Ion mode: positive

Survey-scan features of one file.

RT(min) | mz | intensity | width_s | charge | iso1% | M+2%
8.22 | 450.411 | 1.6e3 | 4 | - | - | -
8.22 | 167.987 | 1.6e3 | 3 | - | - | -
8.23 | 383.203 | 6.9e3 | 25 | - | - | -
8.23 | 450.291 | 6.4e3 | 96 | - | - | -
8.23 | 236.070 | 4.8e3 | 14 | - | - | -
8.23 | 735.571 | 4.0e3 | 33 | - | - | -
8.23 | 517.394 | 1.9e3 | 2 | - | - | -
8.23 | 339.346 | 2.5e3 | 13 | - | - | -
8.23 | 451.315 | 2.5e3 | 3 | - | - | -
8.24 | 651.565 | 5.3e3 | 3 | 1 | 38 | -
8.24 | 473.299 | 3.6e3 | 2 | - | - | -
8.24 | 460.270 | 2.1e3 | 20 | - | - | -
8.24 | 707.595 | 1.6e3 | 14 | - | - | -
8.24 | 283.172 | 1.6e3 | 3 | - | - | -
8.24 | 728.581 | 5.0e3 | 3 | - | - | -
8.24 | 384.310 | 3.0e3 | 13 | - | - | -
8.24 | 195.156 | 2.0e3 | 94 | - | - | -
8.25 | 603.539 | 2.6e3 | 2 | - | - | -
8.25 | 429.337 | 1.9e3 | 19 | - | - | -
8.25 | 677.574 | 1.9e3 | 4 | - | - | -
8.26 | 516.389 | 4.4e3 | 29 | - | - | -
8.27 | 399.249 | 2.5e3 | 30 | - | - | -
8.27 | 383.367 | 2.1e3 | 8 | - | - | -
8.27 | 242.282 | 1.7e3 | 6 | - | - | -
8.27 | 258.133 | 1.5e3 | 2 | - | - | -
8.28 | 175.097 | 1.8e3 | 33 | - | - | -
8.28 | 247.167 | 5.1e3 | 72 | 1 | 15 | -
8.29 | 274.273 | 1.7e3 | 8 | - | - | -
8.29 | 282.281 | 1.6e3 | 5 | - | - | -
8.29 | 226.948 | 1.6e3 | 4 | - | - | -
8.29 | 407.335 | 1.8e3 | 10 | - | - | -
8.30 | 164.117 | 2.2e3 | 54 | - | - | -
8.30 | 245.099 | 2.0e3 | 33 | - | - | -
8.30 | 174.101 | 1.6e3 | 10 | - | - | -
8.30 | 217.107 | 7.0e3 | 4 | - | - | -
8.30 | 336.325 | 4.0e3 | 4 | - | - | -
8.30 | 230.141 | 2.6e3 | 30 | - | - | -
8.31 | 494.564 | 8.6e3 | 3 | 1 | 34 | -
8.31 | 425.214 | 4.6e3 | 65 | - | - | -
8.31 | 813.619 | 1.8e3 | 4 | - | - | -
8.32 | 239.149 | 1.8e3 | 9 | - | - | -
8.32 | 151.087 | 1.5e3 | 9 | - | - | -
8.32 | 744.567 | 4.8e3 | 2 | - | - | -
8.32 | 218.151 | 2.7e3 | 16 | - | - | -
8.33 | 733.563 | 2.9e3 | 2 | - | - | -
8.33 | 364.263 | 1.6e3 | 9 | - | - | -
8.33 | 791.563 | 1.8e3 | 16 | - | - | -
8.33 | 312.152 | 1.8e3 | 10 | - | - | -
8.33 | 272.149 | 1.8e3 | 3 | - | - | -
8.33 | 158.964 | 1.6e3 | 38 | - | - | -
8.34 | 792.582 | 2.9e3 | 8 | - | - | -
8.34 | 282.277 | 1.9e3 | 9 | - | - | -
8.34 | 357.136 | 6.9e3 | 91 | - | - | -
8.34 | 560.418 | 2.9e3 | 6 | - | - | -
8.34 | 242.282 | 1.8e3 | 4 | - | - | -
8.35 | 191.128 | 1.7e3 | 88 | - | - | -
8.36 | 640.583 | 1.9e3 | 2 | 1 | 43 | -
8.37 | 261.130 | 6.3e3 | 62 | - | - | -
8.37 | 774.612 | 1.9e3 | 11 | - | - | -
8.37 | 229.139 | 8.0e3 | 14 | - | - | -
8.37 | 790.564 | 5.1e3 | 12 | - | - | -
8.37 | 312.090 | 3.5e3 | 4 | 1 | 18 | 28
8.37 | 792.567 | 3.0e3 | 6 | - | - | -
8.38 | 610.577 | 3.8e3 | 3 | 1 | 35 | -
8.38 | 171.151 | 1.9e3 | 8 | - | - | -
8.38 | 437.189 | 1.8e3 | 4 | - | - | -
8.38 | 341.304 | 1.7e3 | 5 | - | - | -
8.39 | 217.104 | 7.2e3 | 21 | - | - | -
8.39 | 166.105 | 5.3e3 | 35 | - | - | -
8.39 | 149.081 | 4.9e3 | 132 | - | - | -
8.39 | 702.548 | 2.8e3 | 7 | - | - | -
8.39 | 272.156 | 1.9e3 | 4 | - | - | -
8.39 | 670.421 | 1.7e3 | 22 | - | - | -
8.39 | 236.073 | 4.7e3 | 10 | - | - | -
8.39 | 633.149 | 2.3e3 | 2 | 1 | 61 | 40
8.39 | 239.149 | 1.8e3 | 2 | - | - | -
8.40 | 813.615 | 1.6e3 | 2 | - | - | -
8.41 | 560.411 | 2.4e3 | 3 | - | - | -
8.42 | 406.264 | 4.7e3 | 26 | - | - | -
8.42 | 174.101 | 1.6e3 | 5 | - | - | -
8.42 | 284.292 | 2.8e3 | 5 | - | - | -
8.42 | 851.555 | 2.3e3 | 5 | - | - | -
8.43 | 152.119 | 1.9e3 | 29 | - | - | -
8.43 | 585.268 | 8.0e3 | 3 | 1 | 28 | -
8.43 | 584.261 | 6.0e3 | 3 | - | - | -
8.43 | 607.251 | 5.0e3 | 3 | 1 | 43 | -
8.43 | 825.562 | 1.6e3 | 4 | 1 | 54 | -
8.44 | 820.609 | 4.5e3 | 4 | 1 | 44 | -
8.44 | 271.151 | 2.2e3 | 10 | - | - | -
8.44 | 358.141 | 1.6e3 | 79 | - | - | -
8.45 | 701.566 | 2.2e3 | 1 | - | - | -
8.45 | 292.113 | 1.7e3 | 27 | - | - | -
8.45 | 204.126 | 1.7e3 | 3 | - | - | -
8.45 | 776.586 | 7.4e3 | 3 | 1 | 34 | -
8.45 | 353.143 | 2.1e3 | 17 | - | - | -
8.46 | 229.139 | 8.0e3 | 5 | - | - | -
8.47 | 737.515 | 5.4e3 | 4 | 1 | 42 | -
8.47 | 740.522 | 3.3e3 | 19 | - | - | -
8.48 | 236.070 | 4.2e3 | 3 | - | - | -
8.48 | 283.175 | 1.7e3 | 5 | - | - | -
